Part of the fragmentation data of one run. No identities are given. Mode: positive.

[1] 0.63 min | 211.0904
mz,intensity
98.0649,5
122.0745,6
138.1259,7
147.0678,10
153.0482,5
168.0694,65
168.8351,5
169.0753,15
183.0901,21
196.0630,59
197.0597,10
198.0686,8
211.0869,100

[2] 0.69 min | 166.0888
mz,intensity
77.0404,9
79.0560,6
91.0540,7
93.0693,10
102.0492,4
103.0558,100
104.0596,10
105.0469,19
118.0650,5
120.0825,61
121.0848,8

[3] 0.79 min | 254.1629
mz,intensity
125.0722,15
167.1181,20
195.1134,100
196.1142,13
210.0769,5
254.1591,10

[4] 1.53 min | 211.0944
mz,intensity
87.0928,8
138.1336,8
168.0667,100
169.0838,8
183.0906,8
184.1061,6
196.0576,17
197.0722,11

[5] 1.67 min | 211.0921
mz,intensity
70.0619,9
78.0444,9
93.0439,9
95.0588,10
110.0726,9
111.0741,6
156.0789,8
168.0680,100
169.0703,15
172.0221,6
180.0639,9
181.0806,8
183.0876,38
184.0868,8
193.0773,5
196.0638,36
197.0678,21

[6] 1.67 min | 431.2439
mz,intensity
86.0964,8
132.0775,7
134.0590,10
140.0806,9
146.0571,8
167.0758,9
169.1335,8
187.1421,13
188.0722,100
203.1058,8
205.1069,9
217.1189,96
225.0610,9
247.0896,8
267.1900,8
300.1102,8
310.1414,18
366.1044,7

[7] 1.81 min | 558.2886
mz,intensity
86.0964,15
100.0758,13
144.0815,13
173.1284,40
188.0724,48
205.0989,41
209.0898,12
226.1173,100
227.1173,28
230.0991,13
243.1080,39
244.1001,16
245.1152,13
261.1210,15
341.1410,24
344.1532,33
358.1696,76
359.1751,25

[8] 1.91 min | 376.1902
mz,intensity
125.0724,26
153.1042,33
181.0993,20
184.1095,12
206.0874,12
217.0985,10
220.1502,9
227.1411,9
229.1548,42
230.1541,14
234.1297,11
239.1407,54
240.1463,10
267.1326,15
294.1797,32
312.1875,100
313.1890,41
342.1438,11

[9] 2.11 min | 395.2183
mz,intensity
70.0670,21
110.0734,32
155.0919,46
156.0929,17
169.0921,14
176.0778,13
209.0991,13
217.1220,60
221.1054,13
229.1528,20
234.1292,16
235.1251,13
244.1628,14
249.1027,35
266.1238,100
300.1566,28
345.1840,12
363.1795,12

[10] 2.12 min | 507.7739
mz,intensity
70.0651,19
110.0726,35
181.0959,36
191.0810,52
195.1138,20
213.1291,29
217.1194,100
218.1191,30
237.1239,22
266.1264,39
286.1324,21
314.1759,93
315.1744,26
318.1641,23
328.6961,22
363.1785,64
474.2121,58
491.2296,23

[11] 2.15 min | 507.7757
mz,intensity
70.0679,19
110.0760,16
155.0953,18
181.0968,17
183.1467,14
191.0845,16
217.1191,100
237.1187,15
266.1287,41
300.1444,17
314.1734,68
315.1755,12
345.1721,22
346.1574,22
363.1780,26
474.2146,40
475.2098,12
491.2324,12

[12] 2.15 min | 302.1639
mz,intensity
70.0665,46
72.0790,11
73.0833,11
84.0449,23
130.0537,31
136.0748,73
137.0719,22
147.0784,21
153.1429,14
169.1334,100
170.1379,12
197.1297,52
198.1275,13
227.1066,27
233.1286,69
234.1275,31
244.1322,27
261.1289,19

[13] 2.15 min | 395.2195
mz,intensity
70.0659,31
86.0964,19
110.0733,50
155.0938,56
176.0869,21
199.1107,26
217.1191,45
218.1173,14
221.1138,17
235.1216,25
249.1009,22
266.1274,100
267.1287,15
314.1685,17
319.1975,15
328.1347,16
339.2019,14
363.1803,19

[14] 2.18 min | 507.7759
mz,intensity
70.0689,13
110.0747,25
155.0948,13
166.0656,13
217.1184,100
235.1226,17
237.1167,13
246.1207,14
266.1248,46
314.1710,82
328.1849,15
345.1671,22
346.1487,19
363.1786,42
446.2114,15
473.2262,13
474.2104,35
491.2342,20

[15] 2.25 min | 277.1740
mz,intensity
70.0669,43
84.0450,14
86.0985,24
120.0551,12
123.0697,14
130.0551,34
137.0682,15
142.1173,12
153.1431,14
169.1347,36
183.1519,84
184.1479,24
196.0559,12
211.1447,100
212.1454,16
227.1097,13
244.1293,14
245.1301,21

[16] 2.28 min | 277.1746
mz,intensity
70.0672,44
84.0470,15
86.0987,32
98.0588,14
100.0761,15
110.0757,9
130.0520,55
147.0742,33
169.1341,69
183.1502,100
194.1360,10
195.1420,12
197.1322,12
211.1425,70
212.1440,12
227.1050,35
244.1352,12
264.2090,13

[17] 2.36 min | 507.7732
mz,intensity
70.0652,22
110.0745,44
155.0923,28
191.0817,64
208.1102,29
209.0995,20
215.1393,33
217.1184,100
218.1232,30
245.1268,20
246.1204,40
255.1228,26
266.1304,47
314.1686,85
328.1770,42
345.1700,59
363.1778,31
491.2385,22

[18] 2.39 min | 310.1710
mz,intensity
70.0657,34
104.0542,27
107.0542,12
120.0811,36
129.1026,13
130.0909,32
131.0945,9
139.0868,10
147.1156,70
158.0726,9
169.0924,10
172.0986,9
211.0858,9
217.1336,48
226.1534,36
244.1694,100
245.1680,25
300.1719,22

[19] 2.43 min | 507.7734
mz,intensity
181.0965,26
191.0836,35
217.1171,100
223.1119,29
227.1162,25
255.1192,23
266.1290,60
314.1735,62
328.1635,35
345.1694,23
346.1504,26
363.1805,65
392.1546,24
393.1747,21
443.2238,22
473.2225,34
474.2023,27
492.2306,25

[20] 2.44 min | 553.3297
mz,intensity
86.0956,10
183.1499,12
184.1063,19
211.1465,10
212.1037,44
213.1238,8
227.1059,7
229.1549,100
230.1194,22
244.1304,18
245.1139,23
267.1322,9
309.1500,16
325.1836,27
326.1975,9
343.1976,7
440.2528,22
553.3335,8

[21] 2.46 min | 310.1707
mz,intensity
70.0671,39
84.0823,19
104.0569,14
116.0733,5
120.0828,32
129.1026,14
130.0875,14
147.1139,48
164.1129,5
201.1100,11
211.0916,6
217.1329,44
226.1503,23
244.1676,100
245.1473,7
246.1364,5
300.1674,29
301.1706,7

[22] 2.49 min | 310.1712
mz,intensity
70.0666,54
84.0800,59
104.0530,15
105.0496,8
116.0733,7
120.0821,31
121.0858,8
129.1021,14
130.0862,24
147.1140,64
148.1137,12
209.1279,6
217.1343,55
226.1578,19
227.1343,11
244.1661,100
245.1651,23
300.1731,25

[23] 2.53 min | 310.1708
mz,intensity
70.0677,28
84.0826,23
87.1049,7
104.0523,28
120.0816,52
130.0869,47
147.1142,53
153.0990,12
163.1044,7
181.1069,13
217.1350,42
225.1666,9
226.1613,19
227.1297,15
228.1220,8
244.1679,100
245.1674,12
300.1728,25

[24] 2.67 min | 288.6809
mz,intensity
70.0673,8
81.0456,8
86.0905,9
110.0736,100
111.0741,18
116.0715,16
126.0929,7
158.0642,7
178.1349,49
179.1414,9
193.1393,10
216.1156,10
223.1550,75
224.1535,11
240.1161,8
248.0925,9
251.1546,13
283.2180,8

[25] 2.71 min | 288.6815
mz,intensity
70.0673,37
86.0965,17
95.0602,23
96.0807,9
110.0722,78
111.0826,9
116.0731,9
117.0778,10
122.0747,12
129.0879,11
140.1259,9
144.0690,9
178.1336,90
187.1107,9
206.1277,13
223.1559,100
251.1508,50
270.1843,10

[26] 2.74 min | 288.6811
mz,intensity
70.0672,41
83.0625,18
86.1003,8
95.0673,9
110.0730,100
111.0734,17
112.0842,13
116.0746,30
160.0742,9
166.0699,8
178.1352,95
179.1349,17
181.1073,9
206.1281,14
208.1606,10
223.1560,88
224.1660,13
251.1485,19

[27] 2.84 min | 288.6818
mz,intensity
70.0663,12
82.0529,4
95.0608,6
110.0730,100
116.0752,8
164.0826,7
178.1352,53
179.1417,11
206.1327,8
207.1442,4
223.1561,71
233.1329,5
251.1522,14
252.1534,7
285.1741,5

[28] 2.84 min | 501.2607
mz,intensity
70.0674,18
136.0759,14
155.0831,38
183.1509,19
184.0763,20
184.1589,13
213.0877,19
217.1370,17
229.1007,47
230.1140,100
233.1310,24
240.1683,17
245.1265,20
252.1347,29
261.1240,19
288.9971,11
338.2290,14
408.1930,11

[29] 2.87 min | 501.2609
mz,intensity
70.0682,17
136.0781,24
155.0837,30
183.1495,30
204.1402,14
213.0888,43
217.1348,19
230.1146,100
231.1144,18
233.1281,20
240.1718,16
245.1307,18
252.1358,27
261.1249,35
301.1889,11
302.1514,12
337.2253,44
365.2228,13

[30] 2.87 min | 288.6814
mz,intensity
70.0677,19
83.0605,12
86.0946,8
110.0729,98
111.0770,12
116.0759,8
149.1082,7
175.0704,5
177.0748,5
178.1338,79
179.1352,16
181.1116,10
205.1461,5
206.1287,14
207.1305,9
223.1562,100
224.1627,15
251.1516,44

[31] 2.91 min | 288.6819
mz,intensity
70.0673,16
95.0589,10
110.0738,100
116.0705,24
144.0736,4
159.0676,6
166.0614,5
178.1339,70
206.1314,11
223.1563,72
224.1628,5
251.1531,10
252.1487,4

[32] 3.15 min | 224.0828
mz,intensity
152.0522,11
153.0493,13
170.0800,5
179.0612,100
180.0614,24
181.0741,4
197.0679,13
207.0559,37
208.0615,11
224.0839,4

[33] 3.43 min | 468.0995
mz,intensity
156.1070,4
207.0576,22
208.0772,5
211.0853,4
219.0161,5
220.0596,5
225.0704,12
237.0311,6
244.1408,10
247.0471,100
248.0566,5
253.0457,22
255.0391,7
263.0076,5
273.0604,9
299.0399,4
318.0369,5
319.6758,6

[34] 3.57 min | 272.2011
mz,intensity
134.0662,5
147.0754,11
158.0640,4
159.0703,28
160.0717,8
168.0822,10
172.0741,17
173.0796,9
175.0694,6
184.0771,25
185.0862,34
186.0881,6
188.0680,5
197.0682,5
202.0894,5
214.1240,4
270.1882,40
272.2000,100

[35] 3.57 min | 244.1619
mz,intensity
146.0609,6
147.0754,9
156.0909,13
158.0560,23
159.0685,100
160.0656,14
167.0756,15
168.0768,24
170.0629,12
171.9884,10
172.0803,10
175.0613,34
183.0695,11
184.0794,52
185.0826,37
186.0435,11
242.1546,19

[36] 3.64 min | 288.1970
mz,intensity
158.0606,33
159.0678,100
172.0761,62
173.0851,21
175.0720,20
184.0738,51
188.0675,24
197.0919,12
198.0892,15
199.0960,11
210.0954,13
226.1232,16
268.1683,15
270.1868,99
271.0268,13
271.1869,36
286.1777,63
288.1937,47

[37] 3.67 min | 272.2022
mz,intensity
99.0710,6
145.0676,6
158.0561,5
159.0683,44
160.0704,19
165.0961,4
168.0823,4
170.0630,6
172.0767,31
173.0805,4
175.0614,16
182.0964,5
184.0749,42
185.0796,15
186.0880,9
188.0707,5
270.1847,72
272.2006,100

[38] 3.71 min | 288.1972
mz,intensity
91.0504,10
144.0458,9
145.0497,11
159.0654,54
160.0731,10
162.0474,10
172.0774,17
173.0886,13
175.0625,21
184.0751,27
186.0629,21
188.0620,9
197.0831,10
198.0932,56
270.1836,85
271.1892,22
286.1778,29
288.1992,100

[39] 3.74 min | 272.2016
mz,intensity
134.0516,4
143.0760,3
158.0666,5
159.0670,78
160.0724,5
168.0824,10
172.0744,24
173.0802,15
175.0595,10
184.0772,36
185.0792,27
186.0898,17
188.0708,5
199.0963,4
201.1303,4
210.0679,5
270.1850,58
272.2002,100

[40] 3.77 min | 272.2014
mz,intensity
123.1191,2
130.0600,2
144.0536,2
145.0575,2
159.0692,36
160.0740,6
168.0820,3
170.0632,2
172.0772,14
173.0773,5
175.0634,7
184.0767,19
185.0833,20
186.0885,7
200.1051,2
214.0871,3
270.1866,41
272.2021,100

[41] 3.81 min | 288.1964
mz,intensity
146.0627,10
158.0642,18
159.0687,83
160.0698,22
172.0752,13
175.0621,22
176.0665,11
183.0732,11
184.0742,25
185.0839,20
186.0890,21
188.0687,13
198.0910,26
199.0957,13
270.1871,100
271.1945,16
286.1815,31
288.1996,98

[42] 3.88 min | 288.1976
mz,intensity
145.0499,13
147.0643,11
159.0689,68
160.0702,13
162.0539,12
172.0656,12
173.0831,11
175.0648,32
176.0720,11
184.0736,21
186.0641,13
198.0900,30
199.0932,10
200.1050,10
226.1237,10
270.1844,35
286.1827,37
288.2000,100

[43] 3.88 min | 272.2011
mz,intensity
130.0644,3
158.0614,4
159.0676,41
160.0739,9
168.0810,5
172.0756,18
173.0814,15
175.0616,12
176.0666,4
178.0512,3
184.0766,34
185.0805,16
186.0921,7
191.1163,2
198.0913,9
199.0870,3
270.1852,43
272.1994,100

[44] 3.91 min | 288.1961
mz,intensity
146.0615,14
147.0648,15
158.0600,8
159.0692,33
162.0552,34
172.0759,11
175.0618,44
183.0667,13
184.0754,22
185.0882,10
186.0607,15
188.0665,13
198.0910,32
199.0969,8
200.0743,8
268.1732,9
286.1822,55
288.1948,100

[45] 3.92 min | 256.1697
mz,intensity
146.0572,12
147.0700,21
158.0615,14
159.0659,41
162.0525,14
170.0678,17
172.0719,43
174.0603,21
175.0588,18
176.0666,14
183.0673,31
184.0741,34
185.0853,30
186.0599,59
188.0676,10
198.0910,100
199.0822,9
202.0815,9

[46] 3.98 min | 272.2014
mz,intensity
146.0649,3
158.0596,3
159.0691,53
160.0740,9
168.0805,7
172.0752,34
173.0809,7
175.0610,10
182.0967,3
184.0757,38
185.0814,21
186.0889,13
187.0961,4
198.0923,6
199.0945,4
200.1036,3
270.1846,53
272.2003,100

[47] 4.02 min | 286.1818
mz,intensity
146.0626,12
147.0758,16
158.0564,35
159.0679,55
162.0544,27
172.0758,26
175.0656,42
176.0683,24
183.0700,19
184.0755,33
185.0826,13
186.0609,16
188.0665,19
198.0916,36
212.1079,14
226.1238,12
284.1952,16
286.1782,100

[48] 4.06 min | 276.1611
mz,intensity
128.0544,5
147.0707,12
161.0511,4
172.0722,5
174.0594,7
175.0628,100
180.0553,8
186.0931,6
188.0715,11
202.0834,5
214.1151,5
230.1195,5
249.7417,4
273.2028,12
274.1836,41
276.1587,13

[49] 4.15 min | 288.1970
mz,intensity
146.0598,8
158.0610,9
159.0712,29
160.0717,7
162.0561,9
172.0778,7
174.0575,8
175.0634,17
176.0699,7
183.0691,7
184.0746,13
185.0827,5
188.0706,10
198.0914,13
212.1098,5
270.1828,6
286.1796,39
288.1956,100

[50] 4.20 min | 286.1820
mz,intensity
144.0440,9
158.0600,21
159.0668,67
162.0556,35
172.0786,21
174.0535,11
175.0613,46
183.0694,21
184.0769,52
186.0861,18
188.0683,17
198.0918,37
199.0962,19
200.0707,14
212.1052,16
268.1701,10
284.1995,11
286.1818,100

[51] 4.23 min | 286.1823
mz,intensity
130.0672,12
158.0605,25
159.0693,88
162.0520,20
172.0761,19
174.0634,11
175.0645,30
183.0655,12
184.0749,38
185.0833,18
186.0603,14
188.0754,11
198.0926,44
199.0959,13
200.0994,16
240.1409,11
284.1904,12
286.1805,100

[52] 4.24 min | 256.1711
mz,intensity
103.0518,9
130.0672,15
132.0445,12
147.0686,45
159.0692,93
168.0810,7
172.0729,53
173.0853,8
174.0509,13
175.0624,65
183.0704,11
184.0736,56
185.0794,44
186.0565,65
188.0696,30
200.0726,14
201.0816,9
256.1735,100

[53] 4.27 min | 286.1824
mz,intensity
158.0620,14
159.0692,47
160.0727,11
162.0525,12
172.0760,14
174.0510,14
175.0621,26
183.0677,13
184.0752,30
185.0832,9
186.0634,16
188.0728,6
198.0899,32
199.1004,10
212.1058,8
240.1362,9
284.2004,7
286.1805,100

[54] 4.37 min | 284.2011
mz,intensity
130.0666,11
144.0486,11
146.0579,13
158.0601,28
159.0683,79
160.0752,17
172.0754,30
175.0633,34
183.0667,19
184.0764,53
186.0573,26
188.0676,12
197.0861,12
198.0899,100
202.0885,15
212.1032,17
240.1402,16
284.2018,62

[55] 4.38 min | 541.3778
mz,intensity
185.0821,5
270.1856,100
271.1895,23
272.1991,84
273.2011,14

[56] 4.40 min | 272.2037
mz,intensity
159.0693,39
160.0721,5
168.0811,4
172.0767,14
173.0815,3
184.0771,22
185.0826,13
186.0895,6
198.0921,2
270.1867,38
272.2028,100

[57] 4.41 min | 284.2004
mz,intensity
130.0648,20
158.0601,30
159.0692,91
160.0771,30
162.0597,19
172.0759,58
174.0572,24
175.0619,45
183.0718,26
184.0766,100
185.0853,31
186.0580,86
188.0690,17
198.0908,81
200.0991,15
202.0894,14
212.1118,22
284.1989,87

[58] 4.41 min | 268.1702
mz,intensity
159.0686,32
168.0811,16
172.0764,23
184.0766,100
185.0838,76
186.0900,14
198.0910,9

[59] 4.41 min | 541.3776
mz,intensity
270.1845,98
271.1866,25
272.2000,100
273.2024,7

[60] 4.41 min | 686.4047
mz,intensity
249.0976,4
270.1834,100
271.1914,14
272.1979,54
273.1983,31
275.1880,8
288.1955,5
312.1540,7
438.2144,6
500.6526,7
541.3812,6
618.5474,6

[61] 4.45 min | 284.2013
mz,intensity
130.0657,10
146.0590,12
158.0591,23
159.0683,62
160.0770,9
162.0534,17
172.0748,25
175.0622,27
183.0673,17
184.0770,100
185.0829,22
186.0581,29
188.0703,19
198.0913,98
199.0973,12
212.1061,18
226.1228,17
284.2036,20

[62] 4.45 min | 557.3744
mz,intensity
159.0675,6
199.0927,4
260.1728,4
270.1855,93
271.1862,22
272.2000,71
273.1979,18
274.2054,8
284.2057,10
286.1807,100
287.1860,16
288.1961,71
289.2025,17
298.2166,4
528.3942,6

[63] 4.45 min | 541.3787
mz,intensity
270.1863,100
271.1881,18
272.2005,56
273.2059,14

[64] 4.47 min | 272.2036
mz,intensity
159.0690,38
160.0721,5
168.0811,3
172.0766,16
173.0815,4
175.0638,4
184.0768,24
185.0819,14
186.0888,5
198.0904,2
270.1859,28
272.2020,100

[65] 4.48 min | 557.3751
mz,intensity
184.1320,5
268.8364,5
269.1312,5
270.1851,100
271.1823,18
272.1991,54
273.2058,13
274.2119,4
284.2038,9
286.1814,71
287.1792,13
288.1941,51
289.1978,9
371.2074,4
458.2218,4
522.5205,4

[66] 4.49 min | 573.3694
mz,intensity
160.0818,8
184.0801,6
201.8813,6
270.1852,6
271.1990,6
272.2036,11
274.1900,8
286.1814,100
287.1762,17
288.1931,95
289.1983,17
298.1148,8
298.2110,20
357.1953,8
371.1705,6
412.3981,6
482.7877,6
500.7661,7

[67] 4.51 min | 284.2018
mz,intensity
146.0628,20
158.0610,19
159.0677,95
160.0742,24
162.0551,17
172.0756,44
175.0616,30
183.0675,31
184.0753,79
185.0859,33
186.0596,38
188.0694,13
198.0917,100
202.0861,13
212.1071,18
226.1199,14
240.1385,19
284.1997,70

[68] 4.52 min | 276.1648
mz,intensity
146.0648,8
147.0680,13
159.0689,6
160.0713,9
161.0716,4
173.0844,4
175.0625,48
176.0692,9
188.0686,11
273.2037,38
274.1873,100

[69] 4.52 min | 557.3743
mz,intensity
270.1853,100
271.1902,23
272.2025,54
273.2016,8
284.2028,19
285.2011,5
286.1818,46
287.1832,11
288.1922,24
289.2009,4
395.6675,4
447.9388,5

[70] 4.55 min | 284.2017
mz,intensity
146.0634,7
158.0590,7
159.0688,60
160.0778,21
162.0567,15
168.0818,10
172.0743,24
173.0811,8
174.0571,8
175.0650,11
183.0698,12
184.0745,30
185.0842,23
186.0584,41
188.0712,11
198.0917,36
212.1117,7
284.2012,100

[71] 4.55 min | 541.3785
mz,intensity
270.1861,100
271.1890,20
272.2021,94
273.2050,21

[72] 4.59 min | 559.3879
mz,intensity
270.1817,18
271.1827,6
272.2019,100
273.2012,16
288.1968,38
289.1954,10

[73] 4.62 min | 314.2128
mz,intensity
146.0616,8
158.0608,15
159.0683,34
160.0682,12
162.0568,17
172.0750,44
174.0565,12
175.0604,31
176.0702,9
184.0770,41
185.0846,25
186.0891,18
188.0739,16
198.0928,14
225.0465,23
226.0410,8
312.1989,13
314.2119,100

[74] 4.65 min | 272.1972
mz,intensity
131.0650,2
159.0699,44
161.0754,5
162.0489,2
172.0744,20
173.0836,5
174.0818,2
175.0623,20
176.0666,4
184.0751,25
185.0832,14
186.0577,22
187.0664,3
188.0645,3
198.0934,6
212.8300,2
270.1859,45
272.1986,100

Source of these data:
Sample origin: Pseudomonas aeruginosa
Mass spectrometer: microTOF LC
This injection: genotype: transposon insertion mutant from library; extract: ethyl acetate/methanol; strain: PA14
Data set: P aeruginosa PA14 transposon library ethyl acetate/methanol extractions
